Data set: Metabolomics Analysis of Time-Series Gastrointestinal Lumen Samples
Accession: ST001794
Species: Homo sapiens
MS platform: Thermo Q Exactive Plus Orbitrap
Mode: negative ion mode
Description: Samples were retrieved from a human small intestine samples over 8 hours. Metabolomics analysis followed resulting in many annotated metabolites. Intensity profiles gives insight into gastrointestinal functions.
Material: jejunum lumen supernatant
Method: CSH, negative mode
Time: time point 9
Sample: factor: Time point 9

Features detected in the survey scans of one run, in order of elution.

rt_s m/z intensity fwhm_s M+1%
222 212.1278 1.2e6 3 -
222 212.0146 1.1e6 4 11
224 212.0179 1.5e6 12 -
224 212.1336 8.6e5 3 -
226 485.2590 1.4e6 3 30
226 379.2814 9.0e5 4 25
227 311.2943 1.3e8 3 21
227 407.2819 4.8e6 3 28
227 393.2973 3.9e6 3 23
227 623.5967 8.4e5 2 30
228 214.0800 8.6e5 4 -
229 794.5075 2.5e6 3 45
230 337.3101 1.4e6 3 23
230 212.0150 1.3e6 2 6
232 212.0177 1.4e6 5 10
232 141.0153 6.1e6 11 -
233 212.1272 8.7e5 6 -
235 778.5127 1.3e6 3 51
238 212.1300 1.5e6 44 -
240 141.0153 6.3e6 13 -
240 915.5967 1.2e6 3 65
240 951.5735 1.0e6 3 64
243 212.0204 9.3e5 4 -
244 611.4066 3.5e6 3 43
244 635.4511 1.7e6 3 40
245 325.3100 4.6e6 3 21
247 212.1338 8.5e5 2 18
249 212.0157 1.4e6 11 11
249 212.1339 8.7e5 1 -
251 141.0153 6.1e6 5 -
256 212.1328 1.1e6 2 -
257 141.0153 6.3e6 2 -
257 481.3289 9.0e5 6 -
258 515.3935 3.6e6 3 30
258 491.3507 1.2e6 4 36
259 141.0153 6.5e6 4 -
260 212.0197 1.0e6 2 -
261 126.9996 8.6e5 11 -
263 141.0153 6.3e6 3 -
265 212.0170 1.5e6 14 -
265 339.3255 3.0e7 4 24
265 421.3286 1.3e6 4 30
265 435.3132 1.1e6 4 28
266 417.3360 2.7e6 3 33
268 141.0153 6.6e6 4 -
270 212.1332 1.1e6 3 -
271 141.0153 6.3e6 2 -
271 212.1272 9.6e5 7 -
272 212.0141 9.3e5 3 -
273 885.5479 1.4e6 3 54
274 141.0153 6.3e6 3 -
276 214.0802 8.5e5 2 13
276 141.0153 6.2e6 2 -
277 212.1306 1.4e6 21 -
278 212.1331 1.0e6 3 -
284 212.0176 1.4e6 4 10
284 212.1269 8.4e5 2 -
286 353.3413 5.4e6 3 26
288 141.0153 7.1e6 9 -
288 126.9996 8.9e5 5 -
289 214.0802 1.0e6 2 -
289 212.1334 1.0e6 4 -
292 126.9996 8.8e5 3 -
292 505.3735 7.6e6 6 -
292 491.3578 2.4e6 6 38
292 377.2715 2.2e6 6 25
292 358.1500 9.0e5 6 25
293 293.1748 9.0e5 5 -
293 212.1270 9.6e5 3 -
294 141.0153 7.9e6 5 -
294 506.3758 2.9e6 6 23
294 463.3266 2.1e6 6 -
294 126.9996 9.7e5 2 -
295 126.9996 1.0e6 3 -
296 212.1279 1.2e6 3 -
303 212.0144 1.2e6 4 14
304 212.0646 3.0e6 3 -
305 212.1279 1.3e6 4 -
306 212.0175 1.6e6 19 -
306 749.5317 7.0e7 3 43
306 775.5951 8.3e6 4 47
306 505.3734 6.2e6 6 36
306 491.3577 2.8e6 6 37
306 463.3265 1.6e6 6 31
306 831.5349 1.1e6 4 47
306 293.1747 1.0e6 6 15
306 761.5792 9.5e5 5 40
306 141.0153 7.1e6 15 -
306 140.9998 9.2e5 27 -
307 212.1306 1.6e6 17 -
308 367.3566 2.2e7 4 26
308 212.0202 1.3e6 2 -
308 463.3446 1.0e6 3 31
309 212.0147 1.2e6 4 -
312 212.0199 9.7e5 2 -
316 141.0153 6.8e6 5 -
316 481.3289 1.0e6 22 -
316 212.1270 9.1e5 5 -
318 141.0153 7.1e6 5 -
318 212.1301 1.5e6 4 -
320 212.0140 1.0e6 3 -
320 878.6014 1.4e6 4 -
323 212.1275 1.2e6 2 -
325 141.0153 7.7e6 4 -
325 505.3736 5.9e6 5 35
325 491.3579 2.3e6 5 34
325 377.2715 1.8e6 6 26
325 126.9997 1.1e6 3 -
326 212.0142 1.1e6 4 -
328 141.0153 7.2e6 2 -
328 212.0186 1.5e6 6 10
329 126.9996 9.0e5 5 -
332 509.3748 1.1e7 4 34
332 381.3724 2.6e6 4 32
332 212.1302 1.7e6 6 10
332 473.3982 6.7e7 3 35
332 519.4037 7.0e6 4 38
332 533.4198 1.2e6 3 34
332 1175.7732 1.0e6 3 75
333 212.0165 1.5e6 6 -
334 818.5900 2.0e6 5 50
334 141.0153 8.0e6 8 -
336 892.6168 1.3e6 5 54
336 232.9235 1.0e6 52 -
337 141.0153 7.3e6 2 -
337 212.1273 9.8e5 3 -
339 212.0141 8.4e5 2 -
339 212.1311 1.5e6 11 10
341 572.4798 2.9e6 4 40
341 596.5244 9.5e5 4 42
341 212.0203 1.0e6 5 -
342 126.9996 9.5e5 3 -
345 126.9997 1.1e6 3 -
345 212.1281 1.2e6 3 -
349 563.3397 1.9e6 4 47
349 599.3166 1.3e6 4 42
350 212.1279 1.3e6 3 -
350 126.9996 9.6e5 5 -
352 141.0153 7.6e6 2 -
353 906.6327 1.9e6 5 61
355 395.3879 3.0e6 4 29
356 212.1287 1.5e6 6 -
356 141.0153 7.5e6 4 -
356 212.0203 9.7e5 1 -
357 126.9996 1.1e6 3 -
357 141.0153 7.8e6 3 -
357 212.0170 1.5e6 9 10
359 212.0202 1.1e6 2 -
360 212.1303 1.6e6 14 10
360 613.5144 2.7e6 5 38
360 214.0800 9.2e5 3 -
361 212.0153 1.5e6 5 -
361 212.1336 1.1e6 3 -
362 126.9997 1.1e6 10 -
363 610.5397 2.8e7 4 42
363 586.4955 1.7e7 4 39
363 596.5243 9.9e6 4 41
363 141.0153 9.0e6 8 -
363 505.3736 3.4e6 6 38
363 550.5186 2.8e6 4 41
363 463.3267 1.5e6 6 32
363 491.3578 1.2e6 6 -
363 675.5186 1.0e6 6 -
367 212.1275 1.2e6 10 -
371 141.0153 8.2e6 4 -
371 126.9997 1.1e6 6 -
375 126.9997 1.1e6 3 -
376 212.1324 1.5e6 4 11
376 141.0153 8.1e6 2 -
378 718.5377 5.4e6 5 45
378 212.0180 1.6e6 16 -
380 212.1289 1.5e6 4 10
380 212.0140 9.5e5 5 -
381 212.1326 1.3e6 5 11
382 546.5436 2.3e6 4 29
389 212.1280 1.4e6 3 -
390 141.0153 9.1e6 15 -
390 677.5345 6.7e6 4 45
390 653.4902 3.3e6 5 44
390 663.5190 1.4e6 4 46
391 212.1309 1.5e6 9 11
391 212.0142 9.7e5 3 -
391 126.9997 1.2e6 7 -
392 212.0170 1.5e6 3 11
394 126.9997 1.0e6 3 -
397 141.0153 8.8e6 6 -
397 212.0143 1.0e6 2 -
400 212.1313 1.5e6 4 11
401 126.9997 1.1e6 4 -
404 212.0155 1.3e6 2 -
406 126.9997 1.1e6 3 -
406 141.0154 8.9e6 2 -
406 212.0176 1.5e6 9 -
410 141.0154 1.0e7 4 -
410 126.9997 1.4e6 6 -
411 529.4609 4.3e7 4 38
411 565.4376 2.8e6 4 39
413 212.1321 1.6e6 4 -
414 141.0154 9.6e6 2 -
418 658.5662 1.3e6 5 47
